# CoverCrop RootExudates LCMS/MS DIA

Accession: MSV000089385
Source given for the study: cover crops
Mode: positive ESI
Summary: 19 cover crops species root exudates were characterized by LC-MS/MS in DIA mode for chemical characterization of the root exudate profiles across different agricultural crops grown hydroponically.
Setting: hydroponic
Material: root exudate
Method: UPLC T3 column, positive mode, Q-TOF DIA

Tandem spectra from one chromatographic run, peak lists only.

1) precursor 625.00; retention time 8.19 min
260.202 : 0.149
270.222 : 0.082
282.222 : 0.106
298.253 : 0.084
300.269 : 0.108
302.285 : 0.128
312.269 : 0.113
314.285 : 0.275
316.301 : 0.121
326.285 : 0.157
328.300 : 0.093
409.184 : 0.134
411.200 : 1.000
412.203 : 0.198

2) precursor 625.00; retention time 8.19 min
260.202 : 0.185
270.222 : 0.113
282.222 : 0.133
300.269 : 0.134
302.285 : 0.148
312.269 : 0.119
314.285 : 0.305
316.301 : 0.110
326.285 : 0.184
328.300 : 0.108
409.184 : 0.169
411.199 : 1.000
412.203 : 0.198
423.200 : 0.103

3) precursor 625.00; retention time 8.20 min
260.202 : 0.182
270.223 : 0.130
280.206 : 0.102
282.222 : 0.145
300.269 : 0.146
302.285 : 0.169
312.269 : 0.133
314.285 : 0.351
326.285 : 0.193
328.300 : 0.131
409.184 : 0.169
411.199 : 1.000
412.204 : 0.205
423.200 : 0.116

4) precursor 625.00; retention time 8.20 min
260.201 : 0.117
270.223 : 0.135
282.222 : 0.151
298.254 : 0.098
300.269 : 0.139
302.285 : 0.170
312.269 : 0.133
314.285 : 0.350
326.285 : 0.205
328.301 : 0.157
409.184 : 0.148
411.199 : 1.000
412.203 : 0.198
423.200 : 0.108

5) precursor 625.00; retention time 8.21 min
91.054 : 0.154
212.238 : 0.100
270.223 : 0.142
282.222 : 0.145
300.269 : 0.141
302.285 : 0.155
304.300 : 0.184
312.269 : 0.124
314.284 : 0.341
326.285 : 0.189
328.300 : 0.151
409.184 : 0.113
411.199 : 1.000
412.203 : 0.187

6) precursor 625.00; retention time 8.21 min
91.054 : 0.196
212.238 : 0.147
270.223 : 0.127
282.222 : 0.142
300.269 : 0.123
302.285 : 0.150
304.300 : 0.301
312.269 : 0.118
314.284 : 0.316
326.285 : 0.181
328.300 : 0.156
409.184 : 0.099
411.199 : 1.000
412.203 : 0.196

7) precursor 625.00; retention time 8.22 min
91.054 : 0.208
212.238 : 0.164
270.223 : 0.122
282.222 : 0.140
298.254 : 0.090
300.269 : 0.128
302.285 : 0.142
304.300 : 0.309
312.269 : 0.114
314.284 : 0.315
326.285 : 0.175
328.300 : 0.164
411.199 : 1.000
412.203 : 0.195

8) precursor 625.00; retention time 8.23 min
91.054 : 0.175
212.238 : 0.126
270.224 : 0.113
280.206 : 0.081
282.222 : 0.135
300.269 : 0.113
302.285 : 0.124
304.300 : 0.256
312.269 : 0.104
314.285 : 0.296
326.285 : 0.157
328.300 : 0.151
411.199 : 1.000
412.203 : 0.193

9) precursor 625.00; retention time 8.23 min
91.054 : 0.116
270.223 : 0.096
282.222 : 0.122
300.269 : 0.103
302.284 : 0.114
304.300 : 0.148
312.269 : 0.092
314.285 : 0.267
316.299 : 0.078
326.285 : 0.141
328.300 : 0.122
339.179 : 0.076
411.199 : 1.000
412.202 : 0.190

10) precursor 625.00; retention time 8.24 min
91.054 : 0.085
270.222 : 0.097
282.223 : 0.127
300.269 : 0.094
302.284 : 0.109
304.300 : 0.081
312.269 : 0.089
314.284 : 0.260
316.299 : 0.081
326.284 : 0.135
328.300 : 0.119
339.179 : 0.124
411.199 : 1.000
412.202 : 0.202

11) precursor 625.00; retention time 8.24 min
270.223 : 0.099
280.206 : 0.071
282.223 : 0.132
298.253 : 0.079
300.269 : 0.101
302.284 : 0.114
312.269 : 0.090
314.285 : 0.266
316.300 : 0.089
326.284 : 0.136
328.300 : 0.109
339.179 : 0.177
411.199 : 1.000
412.203 : 0.197

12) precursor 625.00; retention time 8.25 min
270.222 : 0.107
282.224 : 0.141
290.285 : 0.125
300.269 : 0.107
302.284 : 0.122
312.269 : 0.101
314.285 : 0.295
316.300 : 0.097
326.285 : 0.159
328.300 : 0.121
339.179 : 0.216
411.199 : 1.000
412.203 : 0.203
466.368 : 0.106

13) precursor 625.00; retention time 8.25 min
282.225 : 0.173
290.285 : 0.192
300.269 : 0.129
302.284 : 0.140
312.269 : 0.114
314.284 : 0.319
316.300 : 0.118
326.284 : 0.173
328.300 : 0.147
337.106 : 0.128
339.178 : 0.234
342.243 : 0.143
411.199 : 1.000
412.203 : 0.198

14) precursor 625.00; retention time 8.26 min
270.222 : 0.115
282.230 : 0.209
290.285 : 0.194
300.269 : 0.128
302.284 : 0.144
314.285 : 0.324
316.300 : 0.115
326.285 : 0.190
328.300 : 0.144
337.106 : 0.167
339.179 : 0.185
342.243 : 0.144
411.199 : 1.000
412.203 : 0.195

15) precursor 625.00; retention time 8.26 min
84.960 : 0.115
270.222 : 0.101
282.233 : 0.233
290.285 : 0.138
300.270 : 0.101
302.285 : 0.121
314.285 : 0.293
316.301 : 0.106
326.285 : 0.166
328.301 : 0.141
337.106 : 0.172
339.179 : 0.121
411.201 : 1.000
412.204 : 0.194

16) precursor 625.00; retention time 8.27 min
282.233 : 0.234
290.285 : 0.085
294.222 : 0.084
298.253 : 0.085
300.269 : 0.106
302.284 : 0.132
312.268 : 0.101
314.284 : 0.283
316.299 : 0.111
326.285 : 0.167
328.300 : 0.171
337.105 : 0.139
411.199 : 1.000
412.203 : 0.206

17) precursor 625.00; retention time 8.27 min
268.207 : 0.088
280.206 : 0.092
282.231 : 0.214
298.253 : 0.089
300.269 : 0.108
302.285 : 0.123
310.265 : 0.121
312.269 : 0.102
314.284 : 0.278
316.299 : 0.109
326.285 : 0.174
328.300 : 0.189
411.199 : 1.000
412.202 : 0.196

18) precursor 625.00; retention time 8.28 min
280.206 : 0.111
282.228 : 0.198
298.254 : 0.107
300.269 : 0.117
302.285 : 0.145
310.270 : 0.209
312.269 : 0.121
314.285 : 0.324
316.299 : 0.125
326.285 : 0.193
328.300 : 0.227
339.179 : 0.119
411.199 : 1.000
412.203 : 0.189

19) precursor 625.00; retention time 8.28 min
280.206 : 0.173
282.225 : 0.211
298.254 : 0.154
300.269 : 0.160
302.285 : 0.207
310.271 : 0.331
312.269 : 0.178
314.285 : 0.446
316.300 : 0.179
326.284 : 0.302
328.300 : 0.337
339.178 : 0.203
411.199 : 1.000
412.203 : 0.192

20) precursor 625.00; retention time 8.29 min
280.207 : 0.262
282.223 : 0.281
294.221 : 0.207
298.254 : 0.254
300.269 : 0.239
302.285 : 0.304
310.270 : 0.412
312.269 : 0.260
314.285 : 0.657
316.300 : 0.273
326.285 : 0.497
328.300 : 0.536
339.178 : 0.381
411.200 : 1.000

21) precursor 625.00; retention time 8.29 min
280.206 : 0.301
282.222 : 0.371
298.254 : 0.307
300.269 : 0.315
302.284 : 0.399
310.268 : 0.355
312.269 : 0.341
314.284 : 0.830
316.300 : 0.355
326.284 : 0.691
328.300 : 0.743
339.178 : 0.509
411.199 : 1.000
497.237 : 0.348

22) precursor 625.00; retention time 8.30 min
270.222 : 0.285
280.207 : 0.293
282.223 : 0.344
298.254 : 0.286
300.269 : 0.304
302.285 : 0.372
312.269 : 0.306
314.285 : 0.756
316.300 : 0.342
326.285 : 0.690
328.300 : 0.746
339.178 : 0.441
411.200 : 1.000
497.237 : 0.496

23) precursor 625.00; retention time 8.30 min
210.087 : 0.235
282.222 : 0.295
294.222 : 0.240
298.254 : 0.242
300.269 : 0.251
302.284 : 0.302
312.269 : 0.264
314.285 : 0.624
316.300 : 0.266
326.284 : 0.592
328.300 : 0.618
339.178 : 0.282
411.199 : 1.000
497.236 : 0.447

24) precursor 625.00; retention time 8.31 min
210.087 : 0.220
280.207 : 0.194
282.222 : 0.283
298.254 : 0.205
300.269 : 0.224
302.285 : 0.254
312.269 : 0.223
314.285 : 0.542
316.300 : 0.245
326.285 : 0.558
328.300 : 0.517
411.199 : 1.000
412.203 : 0.197
497.236 : 0.435

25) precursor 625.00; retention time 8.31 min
210.086 : 0.226
256.207 : 0.183
282.222 : 0.277
298.253 : 0.199
300.268 : 0.207
302.285 : 0.258
312.269 : 0.232
314.285 : 0.582
316.300 : 0.243
326.285 : 0.541
328.300 : 0.485
411.199 : 1.000
412.203 : 0.205
497.236 : 0.452

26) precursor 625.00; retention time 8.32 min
210.086 : 0.226
280.207 : 0.200
282.222 : 0.302
294.222 : 0.204
298.253 : 0.214
300.269 : 0.230
302.284 : 0.255
312.269 : 0.233
314.284 : 0.628
316.299 : 0.292
326.285 : 0.609
328.300 : 0.536
411.199 : 1.000
497.236 : 0.474

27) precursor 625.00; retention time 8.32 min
210.087 : 0.290
270.222 : 0.265
282.222 : 0.374
294.222 : 0.252
298.254 : 0.268
300.269 : 0.310
302.286 : 0.329
312.270 : 0.328
314.285 : 0.787
316.300 : 0.384
326.285 : 0.763
328.300 : 0.675
411.200 : 1.000
497.237 : 0.614

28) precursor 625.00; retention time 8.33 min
210.087 : 0.340
268.206 : 0.319
270.222 : 0.320
282.222 : 0.481
298.254 : 0.336
300.269 : 0.371
302.285 : 0.404
312.269 : 0.376
314.285 : 1.000
316.300 : 0.489
326.285 : 0.886
328.300 : 0.866
411.199 : 0.888
497.236 : 0.772

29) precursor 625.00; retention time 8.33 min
210.087 : 0.346
270.222 : 0.314
280.207 : 0.303
282.222 : 0.469
298.254 : 0.339
300.269 : 0.392
302.284 : 0.406
312.269 : 0.362
314.284 : 1.000
316.300 : 0.537
326.284 : 0.852
328.300 : 0.893
411.199 : 0.670
497.236 : 0.754

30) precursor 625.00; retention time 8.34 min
210.086 : 0.384
268.205 : 0.329
282.221 : 0.456
290.284 : 0.409
298.254 : 0.352
300.269 : 0.393
302.285 : 0.411
312.269 : 0.375
314.284 : 1.000
316.299 : 0.499
326.284 : 0.815
328.300 : 0.852
411.199 : 0.475
497.236 : 0.845

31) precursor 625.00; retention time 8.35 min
210.087 : 0.467
280.206 : 0.327
282.222 : 0.445
290.284 : 0.554
298.253 : 0.333
300.269 : 0.372
302.284 : 0.402
312.269 : 0.353
314.284 : 0.927
316.300 : 0.497
326.284 : 0.802
328.300 : 0.898
411.199 : 0.359
497.237 : 1.000

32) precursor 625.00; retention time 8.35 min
210.087 : 0.470
280.206 : 0.279
282.222 : 0.371
290.285 : 0.413
298.253 : 0.246
300.270 : 0.292
302.284 : 0.323
312.269 : 0.265
314.284 : 0.712
316.299 : 0.316
326.285 : 0.603
328.300 : 0.690
411.200 : 0.253
497.236 : 1.000

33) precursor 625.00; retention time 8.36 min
210.087 : 0.464
280.206 : 0.292
282.221 : 0.278
290.285 : 0.259
298.253 : 0.231
300.270 : 0.238
302.285 : 0.256
314.285 : 0.563
316.300 : 0.243
326.285 : 0.429
328.300 : 0.576
497.236 : 1.000
498.239 : 0.218
529.276 : 0.238

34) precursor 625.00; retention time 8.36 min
210.087 : 0.467
280.206 : 0.261
282.222 : 0.270
298.254 : 0.200
300.271 : 0.224
302.284 : 0.228
312.268 : 0.187
314.285 : 0.483
316.300 : 0.226
326.284 : 0.382
328.300 : 0.533
497.236 : 1.000
498.240 : 0.237
529.276 : 0.278

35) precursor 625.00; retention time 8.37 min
210.086 : 0.427
280.206 : 0.264
282.222 : 0.259
298.253 : 0.183
300.272 : 0.238
302.284 : 0.245
312.269 : 0.179
314.284 : 0.454
316.300 : 0.203
326.285 : 0.337
328.300 : 0.490
497.236 : 1.000
498.240 : 0.230
529.276 : 0.246

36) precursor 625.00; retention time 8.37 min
210.087 : 0.425
280.206 : 0.260
282.222 : 0.282
298.253 : 0.204
300.273 : 0.260
302.284 : 0.281
312.268 : 0.194
314.284 : 0.529
316.300 : 0.268
326.284 : 0.384
328.300 : 0.508
497.236 : 1.000
498.240 : 0.235
529.276 : 0.225

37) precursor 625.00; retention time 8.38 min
210.086 : 0.391
280.206 : 0.308
282.222 : 0.351
298.253 : 0.257
300.272 : 0.303
302.284 : 0.327
312.268 : 0.248
314.284 : 0.630
316.300 : 0.345
326.284 : 0.458
328.300 : 0.594
337.322 : 0.189
497.236 : 1.000
498.240 : 0.235

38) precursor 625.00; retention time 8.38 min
210.086 : 0.311
270.221 : 0.272
280.206 : 0.386
282.221 : 0.438
298.254 : 0.315
300.272 : 0.363
302.284 : 0.402
312.269 : 0.362
314.284 : 0.812
316.300 : 0.495
326.285 : 0.618
328.300 : 0.824
412.321 : 0.465
497.236 : 1.000

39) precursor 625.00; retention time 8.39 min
256.170 : 0.348
270.221 : 0.433
280.207 : 0.466
282.222 : 0.583
298.253 : 0.394
300.272 : 0.456
302.285 : 0.483
312.269 : 0.425
314.285 : 1.000
316.300 : 0.647
326.285 : 0.753
328.300 : 0.954
412.321 : 0.855
497.235 : 0.880

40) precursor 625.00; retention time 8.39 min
256.170 : 0.424
270.221 : 0.467
280.206 : 0.466
282.221 : 0.568
300.270 : 0.404
302.284 : 0.420
312.268 : 0.371
314.284 : 0.910
316.300 : 0.540
326.284 : 0.658
328.300 : 1.000
412.321 : 0.920
429.188 : 0.564
497.236 : 0.618

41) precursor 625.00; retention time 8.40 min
256.170 : 0.351
270.222 : 0.394
280.206 : 0.353
282.222 : 0.451
298.254 : 0.286
302.285 : 0.327
312.268 : 0.285
314.285 : 0.669
316.300 : 0.425
326.284 : 0.479
328.300 : 0.735
412.321 : 0.550
429.189 : 1.000
497.236 : 0.475

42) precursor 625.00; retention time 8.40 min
256.170 : 0.162
270.222 : 0.215
280.206 : 0.192
282.222 : 0.271
302.284 : 0.163
314.285 : 0.348
316.300 : 0.211
326.285 : 0.257
328.300 : 0.396
412.321 : 0.194
429.189 : 1.000
430.193 : 0.218
497.236 : 0.263
573.304 : 0.192

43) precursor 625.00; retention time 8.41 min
173.060 : 0.107
270.221 : 0.140
280.206 : 0.129
282.222 : 0.178
300.269 : 0.104
302.284 : 0.112
314.284 : 0.214
316.300 : 0.140
326.285 : 0.165
328.300 : 0.276
429.189 : 1.000
430.192 : 0.228
497.237 : 0.214
573.304 : 0.166

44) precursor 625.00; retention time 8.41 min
173.059 : 0.108
270.222 : 0.103
280.207 : 0.103
282.222 : 0.154
298.253 : 0.080
302.284 : 0.085
314.284 : 0.173
316.300 : 0.118
326.284 : 0.135
328.300 : 0.238
429.188 : 1.000
430.192 : 0.225
497.236 : 0.216
573.303 : 0.153

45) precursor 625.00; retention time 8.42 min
173.060 : 0.113
210.086 : 0.100
270.222 : 0.096
280.206 : 0.098
282.222 : 0.145
312.268 : 0.081
314.284 : 0.166
316.300 : 0.118
326.284 : 0.133
328.300 : 0.243
429.188 : 1.000
430.192 : 0.222
497.236 : 0.250
573.303 : 0.140

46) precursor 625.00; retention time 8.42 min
173.060 : 0.107
210.087 : 0.183
280.207 : 0.118
282.222 : 0.167
300.269 : 0.103
312.269 : 0.099
314.285 : 0.202
316.300 : 0.145
326.284 : 0.157
328.300 : 0.302
429.189 : 1.000
430.193 : 0.225
497.237 : 0.406
573.303 : 0.120

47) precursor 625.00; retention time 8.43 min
210.087 : 0.375
250.159 : 0.161
280.206 : 0.162
282.222 : 0.236
298.253 : 0.157
300.269 : 0.148
314.285 : 0.312
316.300 : 0.211
326.285 : 0.248
328.300 : 0.435
429.189 : 1.000
430.193 : 0.223
497.236 : 0.753
498.240 : 0.182

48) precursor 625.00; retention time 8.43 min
210.087 : 0.532
250.160 : 0.241
280.206 : 0.179
282.223 : 0.234
298.253 : 0.176
300.270 : 0.162
314.285 : 0.333
316.300 : 0.230
326.285 : 0.272
328.301 : 0.505
342.315 : 0.183
429.189 : 0.666
497.236 : 1.000
498.240 : 0.226

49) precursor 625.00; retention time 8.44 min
210.087 : 0.535
250.160 : 0.292
280.207 : 0.167
282.222 : 0.200
290.285 : 0.166
300.270 : 0.152
314.285 : 0.308
316.300 : 0.220
326.285 : 0.243
328.301 : 0.426
342.316 : 0.195
429.189 : 0.462
497.237 : 1.000
498.241 : 0.234

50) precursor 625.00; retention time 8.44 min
210.087 : 0.539
250.160 : 0.373
280.206 : 0.188
282.222 : 0.212
290.285 : 0.279
314.284 : 0.311
316.299 : 0.225
326.284 : 0.262
328.300 : 0.415
342.316 : 0.194
429.189 : 0.585
497.236 : 1.000
498.240 : 0.235
617.330 : 0.202

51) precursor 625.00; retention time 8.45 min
210.087 : 0.482
250.159 : 0.429
280.206 : 0.214
282.222 : 0.228
290.285 : 0.344
314.284 : 0.336
316.300 : 0.236
326.284 : 0.247
328.300 : 0.450
423.200 : 0.335
429.189 : 1.000
430.192 : 0.225
497.236 : 0.963
617.330 : 0.337

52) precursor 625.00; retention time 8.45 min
210.086 : 0.249
250.159 : 0.300
280.206 : 0.147
290.285 : 0.205
314.284 : 0.214
316.300 : 0.152
326.284 : 0.159
328.300 : 0.283
423.199 : 0.556
429.189 : 1.000
430.192 : 0.220
497.236 : 0.453
617.329 : 0.293
621.419 : 0.145

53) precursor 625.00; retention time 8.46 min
173.060 : 0.116
210.086 : 0.142
250.160 : 0.219
314.284 : 0.158
316.300 : 0.121
326.284 : 0.118
328.299 : 0.211
423.199 : 1.000
424.203 : 0.208
429.189 : 0.923
430.192 : 0.204
497.236 : 0.253
617.329 : 0.215
621.418 : 0.127

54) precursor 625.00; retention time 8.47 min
203.107 : 0.085
210.087 : 0.067
250.159 : 0.090
314.284 : 0.083
328.300 : 0.107
340.300 : 0.071
423.199 : 1.000
424.203 : 0.213
429.188 : 0.437
430.192 : 0.094
497.236 : 0.091
515.262 : 0.061
617.328 : 0.086
621.418 : 0.076

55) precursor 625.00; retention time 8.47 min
175.112 : 0.044
203.107 : 0.094
210.087 : 0.049
250.159 : 0.049
314.285 : 0.047
328.300 : 0.074
340.300 : 0.054
423.200 : 1.000
424.203 : 0.231
425.206 : 0.043
429.189 : 0.208
497.237 : 0.043
515.263 : 0.049
621.419 : 0.058

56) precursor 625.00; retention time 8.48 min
175.112 : 0.051
203.107 : 0.108
210.086 : 0.053
282.222 : 0.037
314.284 : 0.039
316.299 : 0.033
328.301 : 0.066
340.299 : 0.047
423.199 : 1.000
424.204 : 0.192
425.212 : 0.035
429.189 : 0.108
515.263 : 0.041
621.418 : 0.057

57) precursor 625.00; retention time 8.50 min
175.112 : 0.050
203.107 : 0.107
210.087 : 0.043
276.103 : 0.046
282.222 : 0.040
314.284 : 0.045
316.300 : 0.040
328.300 : 0.073
423.200 : 1.000
423.407 : 0.040
424.203 : 0.238
425.208 : 0.058
429.190 : 0.059
621.418 : 0.095

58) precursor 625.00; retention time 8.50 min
175.112 : 0.060
203.107 : 0.118
248.201 : 0.045
276.102 : 0.042
282.222 : 0.046
311.127 : 0.054
314.284 : 0.053
316.300 : 0.048
328.300 : 0.089
423.199 : 1.000
424.202 : 0.218
425.209 : 0.061
429.189 : 0.094
621.418 : 0.117

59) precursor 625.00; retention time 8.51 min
175.112 : 0.075
203.107 : 0.141
282.222 : 0.044
305.110 : 0.051
311.127 : 0.071
314.285 : 0.055
316.300 : 0.054
328.300 : 0.097
330.316 : 0.043
423.199 : 1.000
424.203 : 0.225
425.209 : 0.063
429.189 : 0.115
621.419 : 0.126

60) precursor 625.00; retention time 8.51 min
175.112 : 0.084
203.107 : 0.161
263.129 : 0.043
305.110 : 0.041
311.127 : 0.056
314.284 : 0.043
316.300 : 0.042
328.300 : 0.076
423.200 : 1.000
423.407 : 0.039
424.203 : 0.233
425.209 : 0.061
429.189 : 0.096
621.418 : 0.106

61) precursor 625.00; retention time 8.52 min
147.117 : 0.041
175.112 : 0.093
203.107 : 0.180
210.086 : 0.047
263.129 : 0.046
277.144 : 0.040
311.127 : 0.048
316.300 : 0.037
328.300 : 0.064
423.199 : 1.000
424.202 : 0.179
425.212 : 0.040
429.189 : 0.068
621.418 : 0.093

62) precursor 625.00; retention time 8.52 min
119.086 : 0.033
147.117 : 0.038
175.112 : 0.087
203.107 : 0.161
210.087 : 0.046
263.129 : 0.041
277.144 : 0.037
311.128 : 0.034
328.300 : 0.048
423.199 : 1.000
424.205 : 0.197
425.207 : 0.041
429.189 : 0.037
621.419 : 0.073

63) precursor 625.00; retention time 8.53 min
119.086 : 0.027
147.117 : 0.032
175.112 : 0.072
203.107 : 0.137
210.087 : 0.043
263.128 : 0.035
277.144 : 0.032
311.128 : 0.027
316.300 : 0.024
328.300 : 0.040
423.199 : 1.000
424.204 : 0.194
425.212 : 0.051
621.418 : 0.061

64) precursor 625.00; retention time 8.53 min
119.086 : 0.023
147.117 : 0.028
175.112 : 0.059
203.107 : 0.116
210.086 : 0.040
263.128 : 0.029
277.144 : 0.026
311.128 : 0.025
316.300 : 0.025
328.300 : 0.038
423.198 : 1.000
424.203 : 0.182
425.209 : 0.038
621.418 : 0.056

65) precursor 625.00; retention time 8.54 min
175.112 : 0.059
200.201 : 0.050
203.107 : 0.115
210.086 : 0.047
282.222 : 0.043
311.127 : 0.042
314.284 : 0.046
316.300 : 0.052
328.300 : 0.083
423.199 : 1.000
423.407 : 0.038
424.202 : 0.220
425.211 : 0.094
621.418 : 0.105

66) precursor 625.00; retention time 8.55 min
175.112 : 0.052
200.201 : 0.321
203.107 : 0.088
282.222 : 0.072
311.127 : 0.060
314.284 : 0.076
316.300 : 0.079
326.284 : 0.050
328.300 : 0.124
340.300 : 0.054
423.199 : 1.000
424.202 : 0.201
425.212 : 0.122
621.418 : 0.150

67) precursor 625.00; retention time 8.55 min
88.076 : 0.143
102.092 : 0.121
200.201 : 1.000
201.205 : 0.155
282.222 : 0.070
314.284 : 0.094
316.300 : 0.083
328.300 : 0.135
340.300 : 0.063
423.199 : 0.584
424.203 : 0.120
425.213 : 0.117
429.189 : 0.100
621.418 : 0.153

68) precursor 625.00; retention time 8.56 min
88.076 : 0.200
102.092 : 0.171
116.107 : 0.067
200.202 : 1.000
201.205 : 0.199
282.221 : 0.043
314.284 : 0.061
316.300 : 0.049
328.300 : 0.083
423.199 : 0.220
424.203 : 0.045
425.214 : 0.073
429.189 : 0.119
621.418 : 0.088

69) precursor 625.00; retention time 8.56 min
88.076 : 0.255
102.092 : 0.216
116.107 : 0.081
200.203 : 1.000
201.205 : 0.237
219.174 : 0.052
314.285 : 0.048
316.300 : 0.036
328.300 : 0.063
423.199 : 0.174
424.203 : 0.038
425.214 : 0.062
429.188 : 0.146
621.418 : 0.059

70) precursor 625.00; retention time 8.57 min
74.060 : 0.024
88.076 : 0.167
102.092 : 0.140
116.107 : 0.053
200.201 : 1.000
201.203 : 0.108
219.175 : 0.052
284.153 : 0.025
328.300 : 0.032
423.199 : 0.149
424.203 : 0.031
425.213 : 0.033
429.188 : 0.098
621.417 : 0.027

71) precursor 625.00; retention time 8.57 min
74.060 : 0.022
88.076 : 0.151
102.092 : 0.130
116.107 : 0.049
200.201 : 1.000
201.205 : 0.126
219.174 : 0.059
284.154 : 0.025
328.300 : 0.025
423.199 : 0.206
424.202 : 0.043
425.212 : 0.031
429.188 : 0.086
509.236 : 0.025

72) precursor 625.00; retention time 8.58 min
88.076 : 0.154
102.092 : 0.126
116.107 : 0.048
200.201 : 1.000
201.205 : 0.136
219.175 : 0.058
284.154 : 0.024
328.300 : 0.024
330.335 : 0.037
423.199 : 0.304
424.202 : 0.064
425.212 : 0.034
429.188 : 0.080
509.236 : 0.035

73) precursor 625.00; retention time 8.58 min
88.076 : 0.284
102.092 : 0.240
116.107 : 0.091
200.203 : 1.000
201.205 : 0.251
219.175 : 0.095
284.154 : 0.046
328.300 : 0.050
330.335 : 0.122
423.199 : 0.783
424.203 : 0.175
425.211 : 0.078
429.188 : 0.128
509.236 : 0.093

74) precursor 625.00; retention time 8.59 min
88.076 : 0.261
102.092 : 0.224
116.107 : 0.081
200.202 : 1.000
201.205 : 0.229
210.086 : 0.055
219.174 : 0.060
328.300 : 0.057
330.336 : 0.167
423.199 : 0.959
424.202 : 0.219
425.211 : 0.087
429.188 : 0.111
509.236 : 0.124

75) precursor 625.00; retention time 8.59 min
88.076 : 0.212
102.092 : 0.177
116.107 : 0.068
200.202 : 0.946
201.205 : 0.188
203.107 : 0.061
210.087 : 0.060
328.300 : 0.064
330.336 : 0.182
423.199 : 1.000
424.202 : 0.228
425.211 : 0.104
429.189 : 0.089
509.236 : 0.149

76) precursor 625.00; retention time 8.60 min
88.076 : 0.156
102.092 : 0.132
200.202 : 0.877
201.205 : 0.146
203.107 : 0.071
210.087 : 0.067
328.300 : 0.076
330.335 : 0.173
339.193 : 0.054
423.199 : 1.000
424.203 : 0.214
425.212 : 0.122
429.189 : 0.081
509.236 : 0.189

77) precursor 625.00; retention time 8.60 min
88.076 : 0.112
102.092 : 0.093
200.201 : 0.808
201.205 : 0.112
203.107 : 0.082
316.300 : 0.080
318.279 : 0.077
328.300 : 0.118
330.333 : 0.174
423.199 : 1.000
424.203 : 0.208
425.213 : 0.175
429.189 : 0.109
509.236 : 0.298

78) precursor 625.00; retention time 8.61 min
200.201 : 0.669
314.284 : 0.121
316.300 : 0.140
318.280 : 0.131
328.300 : 0.223
330.328 : 0.216
339.192 : 0.112
343.131 : 0.176
423.199 : 1.000
424.203 : 0.201
425.214 : 0.290
429.189 : 0.233
509.236 : 0.535
510.239 : 0.126

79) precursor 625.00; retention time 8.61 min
200.201 : 0.602
298.253 : 0.222
316.300 : 0.278
318.279 : 0.292
328.300 : 0.457
330.322 : 0.335
337.115 : 0.249
340.300 : 0.222
343.132 : 0.429
423.199 : 1.000
425.214 : 0.515
429.188 : 0.591
509.236 : 0.993
510.239 : 0.241

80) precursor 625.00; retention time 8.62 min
200.201 : 0.357
298.253 : 0.236
314.284 : 0.266
316.300 : 0.336
318.280 : 0.530
328.300 : 0.522
330.319 : 0.308
337.115 : 0.328
340.300 : 0.277
343.132 : 0.560
423.199 : 0.606
425.215 : 0.561
429.189 : 0.800
509.236 : 1.000

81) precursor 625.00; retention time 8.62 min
314.284 : 0.264
316.300 : 0.334
318.279 : 1.000
328.300 : 0.506
330.317 : 0.265
337.115 : 0.324
340.300 : 0.265
342.316 : 0.230
343.132 : 0.552
423.199 : 0.365
425.214 : 0.529
429.189 : 0.811
482.400 : 0.287
509.236 : 0.727

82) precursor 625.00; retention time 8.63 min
314.284 : 0.124
316.300 : 0.153
318.279 : 1.000
319.283 : 0.203
328.300 : 0.247
337.115 : 0.159
340.300 : 0.128
342.316 : 0.114
343.132 : 0.267
423.200 : 0.180
425.215 : 0.264
429.189 : 0.339
482.400 : 0.318
509.236 : 0.278

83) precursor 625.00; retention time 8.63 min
314.283 : 0.079
316.300 : 0.088
318.279 : 1.000
319.283 : 0.214
328.300 : 0.135
337.115 : 0.099
340.300 : 0.073
343.132 : 0.156
423.199 : 0.141
425.214 : 0.173
429.188 : 0.149
482.399 : 0.346
483.402 : 0.106
509.236 : 0.137

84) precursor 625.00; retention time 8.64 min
314.284 : 0.054
316.299 : 0.067
318.279 : 1.000
319.283 : 0.222
328.300 : 0.104
337.115 : 0.069
340.300 : 0.057
343.132 : 0.120
423.199 : 0.164
425.214 : 0.153
429.188 : 0.076
482.399 : 0.354
483.403 : 0.118
509.236 : 0.112

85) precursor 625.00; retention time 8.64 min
314.284 : 0.051
316.300 : 0.059
318.280 : 1.000
319.283 : 0.219
328.300 : 0.090
337.115 : 0.066
340.300 : 0.053
343.133 : 0.107
423.199 : 0.226
425.214 : 0.144
429.189 : 0.047
482.399 : 0.354
483.403 : 0.116
509.236 : 0.115

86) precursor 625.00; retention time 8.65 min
314.285 : 0.055
316.301 : 0.063
318.280 : 1.000
319.283 : 0.215
328.301 : 0.091
337.115 : 0.073
343.133 : 0.111
423.199 : 0.332
424.203 : 0.070
425.215 : 0.157
482.399 : 0.345
483.403 : 0.120
509.236 : 0.138
511.251 : 0.069

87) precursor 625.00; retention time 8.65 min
316.300 : 0.075
318.279 : 1.000
319.282 : 0.207
328.300 : 0.122
337.114 : 0.088
340.300 : 0.072
343.132 : 0.143
423.199 : 0.518
424.203 : 0.105
425.214 : 0.190
482.400 : 0.347
483.403 : 0.114
509.236 : 0.174
511.251 : 0.189

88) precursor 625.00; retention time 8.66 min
316.300 : 0.122
318.279 : 1.000
319.283 : 0.204
328.300 : 0.190
337.115 : 0.146
343.132 : 0.229
423.199 : 0.917
424.203 : 0.180
425.214 : 0.281
429.189 : 0.130
482.400 : 0.343
509.236 : 0.252
511.252 : 0.563
512.255 : 0.135

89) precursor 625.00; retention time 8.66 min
282.222 : 0.131
318.280 : 0.561
328.300 : 0.205
337.115 : 0.148
343.132 : 0.238
357.168 : 0.135
423.199 : 1.000
424.203 : 0.206
425.213 : 0.255
429.189 : 0.171
482.400 : 0.195
509.236 : 0.209
511.251 : 0.958
512.255 : 0.238

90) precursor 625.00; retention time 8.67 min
282.221 : 0.109
316.300 : 0.094
318.280 : 0.203
328.301 : 0.164
337.115 : 0.118
343.132 : 0.183
357.168 : 0.095
423.199 : 0.801
424.203 : 0.163
425.214 : 0.182
429.190 : 0.139
509.237 : 0.111
511.252 : 1.000
512.255 : 0.245

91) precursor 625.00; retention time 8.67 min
282.222 : 0.100
316.300 : 0.076
318.281 : 0.074
328.300 : 0.135
337.115 : 0.087
340.301 : 0.069
342.316 : 0.076
343.132 : 0.144
423.199 : 0.692
424.203 : 0.143
425.213 : 0.135
429.190 : 0.099
511.252 : 1.000
512.255 : 0.248
